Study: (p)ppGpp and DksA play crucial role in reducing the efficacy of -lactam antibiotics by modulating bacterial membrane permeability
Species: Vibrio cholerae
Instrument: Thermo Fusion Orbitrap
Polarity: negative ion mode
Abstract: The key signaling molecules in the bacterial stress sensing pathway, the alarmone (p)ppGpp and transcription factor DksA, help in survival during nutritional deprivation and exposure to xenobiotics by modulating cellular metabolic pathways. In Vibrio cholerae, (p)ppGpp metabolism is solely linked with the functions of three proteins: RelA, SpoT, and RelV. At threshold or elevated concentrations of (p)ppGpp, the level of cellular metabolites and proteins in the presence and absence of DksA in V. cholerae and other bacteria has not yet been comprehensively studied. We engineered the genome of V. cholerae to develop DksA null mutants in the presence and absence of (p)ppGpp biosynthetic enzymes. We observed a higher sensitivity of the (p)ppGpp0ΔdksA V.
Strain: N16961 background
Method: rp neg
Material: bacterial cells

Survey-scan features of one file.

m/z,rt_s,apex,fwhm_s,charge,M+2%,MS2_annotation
259.1301,226,3.7e4,7,-,-,
129.9756,228,1.1e5,99,-,-,
242.9437,228,3.7e4,85,-,-,
174.9560,230,1.9e5,173,-,-,
180.9731,230,5.8e4,99,-,-,
102.9566,230,5.0e4,11,-,-,
312.0952,231,1.6e6,7,-,-,
329.0853,231,4.2e5,7,-,-,
302.0663,231,3.0e5,7,-,-,
134.0471,231,1.3e5,7,-,-,
245.1144,233,1.9e5,5,-,-,Val-Glu; C10H18N2O5 [M-H]-
147.0661,233,1.5e5,7,-,-,
352.0512,233,1.1e5,7,-,-,
403.0485,233,8.4e4,9,-,-,
325.0323,233,7.6e4,7,-,-,C10H11ClN4NaO5-
267.0737,235,1.5e7,7,1,1,
330.0693,235,8.4e5,7,1,-,C10H12N5O8-
335.0611,235,7.3e5,7,1,-,
303.0503,235,4.0e5,7,-,-,
268.0711,235,1.8e5,7,-,-,
411.9960,235,1.4e5,7,-,-,
305.0473,235,1.3e5,7,-,-,
313.0792,235,6.1e4,5,-,-,
135.0310,235,5.7e4,7,-,-,
282.0845,237,7.7e6,7,1,1,
550.1653,237,1.1e6,5,-,-,
328.0900,237,5.9e5,7,-,-,C11H14N5O7-
596.1708,237,3.4e5,5,-,-,
345.0801,237,3.1e5,7,1,-,
318.0612,237,2.7e5,7,-,-,
572.1472,237,1.6e5,7,-,-,
586.1421,237,1.5e5,5,-,-,
613.1611,237,1.5e5,7,-,-,
283.0817,237,1.1e5,7,-,-,
320.0582,237,8.3e4,7,-,-,
427.0070,237,7.7e4,9,-,-,
150.0420,237,4.4e4,7,-,-,
350.0719,239,4.8e5,9,1,-,
418.0595,239,6.5e4,7,-,-,
367.0621,239,5.3e4,7,-,-,
340.0431,239,4.5e4,7,-,-,
256.9553,240,6.1e4,181,-,-,
438.5841,242,4.1e5,18,2,-,
373.1002,244,9.5e4,7,-,-,
255.8222,244,6.2e4,28,-,-,
219.8454,244,4.9e4,131,-,-,
215.8685,244,4.2e4,21,-,-,
119.9468,244,4.0e4,7,-,-,
266.0896,246,2.4e5,5,-,-,C10H12N5O4-
203.0561,246,6.3e4,7,-,-,
239.9031,246,4.7e4,160,-,-,
285.9087,246,4.3e4,97,-,-,
251.0787,247,4.1e5,7,-,-,Deoxyinosine; C10H12N4O4 [M-H]-
146.9385,247,7.5e4,137,-,-,
122.0246,247,6.6e4,34,-,-,
319.0654,247,4.0e4,16,-,-,
257.0780,249,9.2e4,5,-,-,
303.0836,249,8.7e4,5,-,-,
603.6613,249,5.3e4,19,2,-,
374.0872,249,5.1e4,9,-,-,
190.9284,251,1.2e5,301,1,-,
127.0399,251,4.0e4,5,-,-,
265.8511,251,3.9e4,131,-,-,
588.6561,254,2.0e5,9,2,-,
101.0242,254,4.3e4,85,-,-,
244.0828,256,9.0e4,7,-,-,C10H14NO6-
283.0686,258,6.5e5,5,1,-,
261.0552,258,2.1e5,7,1,-,C9H13N2O5S-
257.8193,258,6.1e4,28,-,-,
351.0560,258,6.0e4,5,-,-,
595.6639,260,3.8e6,7,2,-,
606.6548,260,3.4e5,7,2,-,
622.1194,260,2.7e5,7,2,-,
617.6459,260,8.0e4,7,2,-,
214.8800,262,3.7e4,28,-,-,
274.0934,263,3.3e6,7,1,-,C11H16NO7-
342.0808,263,2.4e5,7,-,-,C12H17NNaO9-
337.0891,263,2.4e5,7,-,-,
310.0701,263,5.9e4,5,-,-,
735.3059,263,5.3e4,5,1,-,
316.1516,263,5.2e4,7,-,-,
410.0683,263,4.5e4,5,-,-,
320.0737,267,2.0e5,5,-,-,
303.0836,269,1.6e5,7,-,-,C11H15N2O8-
165.0321,269,6.2e4,7,-,-,C5H10O4P-
477.1728,272,1.3e5,7,-,-,
382.5506,272,6.1e4,11,2,-,
277.0598,272,5.3e4,5,-,-,
119.9468,272,5.0e4,30,-,-,
806.3431,274,3.0e5,7,1,-,
287.0887,274,2.3e5,7,-,-,
304.0788,274,1.0e5,7,-,-,
241.0831,274,8.8e4,7,-,-,
828.3254,274,5.4e4,7,-,-,C32H51N7NaO17-
296.1002,276,6.8e4,7,-,-,
122.0246,276,6.5e4,11,-,-,
115.9205,277,3.9e4,37,-,-,
217.1194,277,3.9e4,9,-,-,
523.1684,281,7.4e4,7,1,-,C22H27N4O11-
646.2581,285,4.9e4,7,-,-,
259.1301,286,1.0e5,11,1,-,
80.9747,286,9.0e4,106,-,-,
258.1461,286,4.4e4,7,-,-,
686.1420,288,1.3e5,7,1,-,C21H34N7O13P2S-
93.0077,288,5.5e4,37,-,-,
357.0893,293,1.3e5,5,-,-,
218.1034,295,4.2e5,5,-,-,pantothenic acid; C9H17NO5 [M-H]-
325.0791,295,3.8e4,7,-,-,
185.0455,297,9.2e5,7,-,-,C8H9O5-
141.0556,297,5.9e5,7,-,-,C7H9O3-
97.0657,297,4.2e5,7,-,-,
207.0275,297,2.8e5,5,-,-,
187.8609,297,1.5e5,39,1,57,
162.8390,297,1.1e5,85,-,-,
160.8419,297,1.1e5,76,-,-,
231.1351,297,8.5e4,7,-,-,
115.9205,297,4.4e4,19,-,-,
111.0198,297,3.8e4,110,-,-,
92.0068,300,1.3e5,592,-,-,
259.1301,300,4.0e4,7,-,-,
324.0951,308,1.4e6,5,1,-,C12H14N5O6-
392.0826,308,1.9e5,5,-,-,C13H15N5NaO8-
387.0908,308,8.3e4,5,-,-,
370.1006,308,7.1e4,5,-,-,C13H16N5O8-
360.0719,308,6.8e4,5,-,-,C12H15ClN5O6-
717.2953,309,1.6e5,7,1,-,
532.2628,309,3.9e4,5,-,-,
309.0842,311,5.7e5,5,1,-,C12H13N4O6-
149.0276,311,1.8e5,7,-,-,
227.1402,311,4.0e4,7,-,-,
728.2286,316,1.7e5,7,1,-,C30H34N9O13-
117.0555,316,4.5e4,9,-,-,
145.0505,320,1.3e5,9,-,-,C6H9O4-
134.0471,324,3.8e4,71,-,-,
271.0702,325,5.5e4,5,-,-,
181.0506,331,1.1e5,5,-,-,
726.2130,332,1.1e5,7,1,-,C30H32N9O13-
547.0637,334,1.1e5,7,2,-,
115.9205,334,4.3e4,41,-,-,
227.0198,336,7.9e4,5,-,-,
101.0242,336,4.4e4,115,-,-,
342.0879,338,7.6e4,5,-,-,
122.0246,340,6.3e4,46,-,-,
229.0289,340,3.8e4,9,-,-,
129.0556,348,1.0e5,9,1,-,
790.0666,348,3.8e4,7,-,-,
229.1558,350,1.0e5,7,-,-,
340.1264,352,1.8e5,7,-,-,
357.1166,352,5.7e4,7,-,-,
119.9468,356,6.4e4,89,-,-,
183.0662,363,9.3e4,18,1,-,C9H11O4-
784.1503,364,1.4e5,9,-,-,
344.1829,366,1.3e5,7,1,-,C15H26N3O6-
129.0555,370,1.6e5,9,1,-,
115.9205,372,5.0e4,44,-,-,
146.9385,379,6.2e4,9,-,-,
175.0611,379,5.0e4,7,-,-,
80.9747,380,8.5e4,92,-,-,
122.0246,382,5.9e4,25,-,-,
119.9468,387,6.2e4,16,-,-,
121.0293,391,4.0e4,23,-,-,
122.0246,393,5.5e4,37,-,-,
455.0976,396,4.1e5,7,1,-,
243.1715,403,1.4e5,9,1,-,
111.0198,403,3.7e4,229,-,-,
221.9469,405,7.1e4,273,-,-,
93.0077,407,5.7e4,219,-,-,
146.9385,409,7.2e4,154,-,-,
87.0086,423,7.3e4,14,-,-,
421.1368,428,7.7e4,5,-,-,
358.1986,434,1.4e5,7,1,-,C16H28N3O6-
119.9468,434,7.2e4,50,-,-,
131.0712,434,3.7e4,12,-,-,
122.0246,439,5.5e4,138,-,-,
119.9468,444,7.7e4,7,-,-,
146.9658,451,1.4e6,310,-,-,
165.0556,453,1.3e5,7,-,-,3-phenyllactic acid; C9H10O3 [M-H]-
130.9440,462,4.7e4,41,-,-,
182.9886,464,3.7e4,58,-,-,
173.0819,467,1.5e5,9,1,-,
514.3249,469,5.5e4,5,-,-,
244.9855,472,1.0e5,32,1,-,
180.9893,472,6.5e4,32,-,-,
171.0662,474,6.2e4,9,-,-,
276.9918,487,1.6e5,51,-,-,C6H4F6NaO4-
291.0075,487,1.1e5,59,1,-,
485.2044,487,6.6e4,7,-,-,C24H29N4O7-
192.9894,487,4.9e4,51,-,-,
174.9560,488,3.1e5,337,-,-,
343.1400,488,2.7e5,7,1,-,C16H23O8-
261.1345,488,3.9e4,11,-,-,
297.1345,488,3.8e4,11,-,-,
137.0243,490,1.4e5,7,-,-,C7H5O3-
212.9956,492,5.0e4,30,-,-,
218.9862,492,4.0e4,20,-,-,
231.0062,494,4.7e4,21,-,-,
129.9756,496,2.3e5,270,-,-,
119.9468,497,9.5e4,117,-,-,
262.9762,499,5.4e4,12,-,-,
187.0975,501,5.1e5,9,1,-,C9H15O4-
209.0795,501,6.3e4,7,-,-,C9H14NaO4-
241.0106,501,6.1e4,37,-,-,
247.0012,503,1.4e5,21,1,7,
228.9906,503,1.0e5,18,-,-,
245.0018,504,7.3e4,23,-,-,
171.1026,504,3.8e4,9,-,-,
337.0294,506,4.0e4,60,-,-,
191.9462,508,4.8e4,252,-,-,
323.0137,513,8.5e4,62,-,-,
336.9932,513,3.8e4,55,-,-,
308.9980,515,2.0e5,36,1,-,C7H5F7NaO4-
180.9731,515,1.0e5,330,-,-,
279.0074,515,7.0e4,21,-,-,
242.9437,517,9.1e4,240,-,-,
351.0088,517,4.0e4,59,-,-,
294.9824,519,2.3e5,9,-,-,
355.0199,519,9.1e4,55,-,-,
230.9862,519,7.0e4,16,-,-,
273.0169,520,4.5e4,87,-,-,
232.9855,520,4.2e4,11,-,-,
158.9784,522,1.0e5,351,-,-,
262.9923,522,9.3e4,21,-,-,
368.9993,522,5.4e4,52,-,-,
333.9383,522,5.1e4,160,-,-,
264.9918,524,4.7e5,11,1,4,
341.0042,524,1.5e5,48,1,-,
296.9979,526,1.6e5,11,1,9,
201.1132,526,9.1e4,7,-,-,
248.9968,526,6.0e4,14,-,-,
238.9950,526,5.4e4,20,-,-,
378.9186,526,5.3e4,149,-,-,
240.9906,526,4.4e4,46,-,-,
373.0105,527,1.4e5,48,1,-,
310.9975,527,7.9e4,14,-,-,
327.9875,527,3.8e4,14,-,-,
246.9812,529,1.2e5,12,-,-,
387.0262,529,6.2e4,46,-,-,
310.9312,529,5.5e4,174,-,-,
401.0055,529,4.7e4,50,-,-,
312.9730,529,4.0e4,11,-,-,
358.9949,531,1.6e5,36,1,-,
386.9900,531,4.5e4,44,-,-,
265.9508,531,4.2e4,192,-,-,
354.9837,531,3.7e4,41,-,-,
316.9480,533,1.3e5,119,-,-,
326.9886,535,1.6e5,39,1,-,
268.9858,535,4.1e4,23,-,-,
329.0039,536,4.6e4,32,-,-,
281.0028,536,4.1e4,20,-,-,
391.0011,538,1.7e5,41,1,-,
253.1083,538,7.1e4,9,-,-,
245.0018,538,5.6e4,11,-,-,
433.0118,538,4.0e4,53,-,-,
306.9984,540,5.6e4,36,-,-,
238.9318,540,5.6e4,126,-,-,
306.9193,540,5.2e4,105,-,-,
419.0325,540,4.3e4,46,-,-,
385.0105,540,4.1e4,61,-,-,
451.0022,540,4.0e4,59,-,-,
104.9537,540,3.7e4,252,-,-,
251.0926,542,2.1e5,5,-,-,
405.0168,542,1.0e5,46,-,-,
344.9792,542,9.3e4,12,-,-,
437.0230,542,6.5e4,48,-,-,
280.9828,542,5.9e4,14,-,-,
361.0102,542,5.5e4,32,-,-,
353.0043,542,4.8e4,64,-,-,
284.9968,542,3.7e4,55,-,-,
256.9856,544,1.5e5,9,-,-,
259.0012,544,8.7e4,11,-,-,
262.9923,544,7.7e4,9,-,-,
384.9355,544,6.8e4,98,-,-,
343.0039,544,4.7e4,11,-,-,
418.9962,544,4.4e4,43,-,-,
278.9873,544,4.4e4,18,-,-,
300.9920,544,4.3e4,45,-,-,
423.0074,545,1.2e5,39,-,-,
376.9855,545,1.1e5,30,-,-,
305.0030,545,5.8e4,41,-,-,
251.0960,545,5.5e4,7,-,-,
320.9980,545,5.2e4,60,-,-,
403.0011,545,5.2e4,55,-,-,
356.9995,545,5.2e4,39,-,-,
389.0056,545,3.6e4,55,-,-,
102.9566,547,1.1e5,289,-,-,
455.0136,547,9.4e4,45,1,-,
483.0085,547,4.6e4,55,-,-,
451.0386,547,4.0e4,43,-,-,
282.9823,549,1.2e5,11,-,-,
440.9980,549,1.1e5,37,-,-,
328.9881,549,6.7e4,11,-,-,
338.9886,549,6.5e4,37,-,-,
379.0007,549,6.2e4,36,-,-,
346.9945,549,6.1e4,21,-,-,
452.9230,549,5.1e4,101,-,-,
302.9874,549,3.8e4,52,-,-,
465.0179,549,3.8e4,57,-,-,
332.9981,549,3.7e4,66,-,-,
314.9886,551,2.6e5,9,-,-,
248.9606,551,1.9e5,155,-,-,
350.9886,551,4.4e4,59,-,-,
294.9823,551,4.0e4,11,-,-,
274.9762,552,1.3e5,9,-,-,
408.9917,552,1.1e5,41,1,-,
360.9945,552,6.1e4,7,-,-,
226.9661,552,5.1e4,181,-,-,
193.0870,554,7.4e5,7,-,-,C11H13O3-
426.9824,554,3.9e4,41,-,-,
253.1447,556,4.2e5,7,-,-,
251.0926,556,2.1e5,7,-,-,
207.1027,556,2.0e5,7,-,-,
370.9949,556,5.3e4,55,-,-,
417.0167,556,3.9e4,53,-,-,
374.9899,558,4.5e4,36,-,-,
505.0105,560,1.0e5,43,1,-,
487.0198,560,9.0e4,45,-,-,
469.0292,560,6.5e4,45,-,-,
458.9887,560,5.6e4,43,-,-,
324.9890,560,4.3e4,30,-,-,
318.9824,560,4.2e4,39,-,-,
533.0050,560,4.0e4,59,-,-,
515.0145,560,3.9e4,57,-,-,
480.3097,560,3.8e4,21,-,-,
473.0041,561,9.0e4,46,1,-,
537.0167,561,7.6e4,45,-,-,
322.9936,561,7.5e4,45,-,-,
519.0260,561,6.6e4,45,-,-,
342.9996,561,5.9e4,30,-,-,
435.0073,561,5.4e4,50,-,-,
394.9762,561,4.7e4,12,-,-,
337.0092,561,4.4e4,36,-,-,
500.9991,561,4.4e4,55,-,-,
325.0091,561,4.3e4,34,-,-,
501.0355,561,4.2e4,43,-,-,
298.9934,561,4.2e4,14,-,-,
375.0060,561,4.1e4,30,-,-,
420.9918,561,3.8e4,52,-,-,
354.9998,563,7.3e4,32,-,-,
490.9948,563,6.6e4,43,-,-,
334.9935,563,4.0e4,50,-,-,
447.0073,563,4.0e4,46,-,-,
415.0011,563,4.0e4,52,-,-,
396.9912,565,5.4e4,29,-,-,
420.2506,567,6.3e6,7,1,-,
437.2407,567,5.1e5,7,-,-,
523.0011,570,7.8e4,46,-,-,
569.0229,570,6.5e4,43,-,-,
551.0323,570,5.0e4,46,-,-,
452.9980,570,4.8e4,45,-,-,
432.9917,570,3.9e4,50,-,-,
388.9856,570,3.9e4,53,-,-,
293.1761,572,1.6e6,7,1,-,
361.1635,572,1.5e5,5,-,-,
309.1708,572,9.4e4,5,-,-,
555.0073,572,7.3e4,43,-,-,
540.9918,572,5.3e4,46,-,-,
565.0114,572,3.8e4,46,-,-,
419.0123,572,3.7e4,30,-,-,
467.0135,574,5.0e4,48,-,-,
485.0042,574,4.8e4,54,-,-,
437.0029,574,4.6e4,36,-,-,
392.9967,574,4.3e4,32,-,-,
470.9886,574,4.2e4,43,-,-,
508.9856,574,4.1e4,41,-,-,
499.0199,574,3.7e4,50,-,-,
447.1345,576,4.2e5,7,-,-,
372.9905,576,7.6e4,25,-,-,
360.9904,576,5.6e4,20,-,-,
356.9792,576,3.8e4,43,-,-,
587.0136,577,7.9e4,37,-,-,
601.0293,577,6.8e4,39,-,-,
340.9842,577,6.6e4,29,-,-,
323.2593,577,6.1e4,11,-,-,
651.0262,577,5.3e4,32,-,-,
583.0387,577,4.7e4,41,-,-,
549.0167,577,4.5e4,48,-,-,
583.0020,577,4.1e4,46,-,-,
572.9980,579,6.6e4,36,-,-,
605.0043,579,6.4e4,37,-,-,
633.0357,579,4.9e4,34,-,-,
517.0105,579,4.9e4,45,-,-,
535.0012,579,4.2e4,46,-,-,
464.9978,579,4.1e4,48,-,-,
194.0823,581,8.5e5,5,-,-,C10H12NO3-
637.0105,583,7.1e4,34,-,-,
669.0170,583,4.8e4,36,-,-,
581.0230,583,4.3e4,48,-,-,
416.9966,583,3.9e4,36,-,-,
291.1604,585,1.7e5,5,-,-,C17H23O4-
619.0199,585,7.0e4,39,-,-,
756.4801,585,5.9e4,48,-,-,
599.0137,585,5.2e4,41,-,-,
655.0013,585,4.5e4,36,-,-,
502.9950,585,4.2e4,48,-,-,
683.0325,585,4.1e4,32,-,-,
615.0086,585,4.1e4,39,-,-,
567.0073,586,4.8e4,45,-,-,
584.9980,586,4.4e4,37,-,-,
390.9812,586,4.3e4,23,-,-,
454.9938,586,4.0e4,37,-,-,
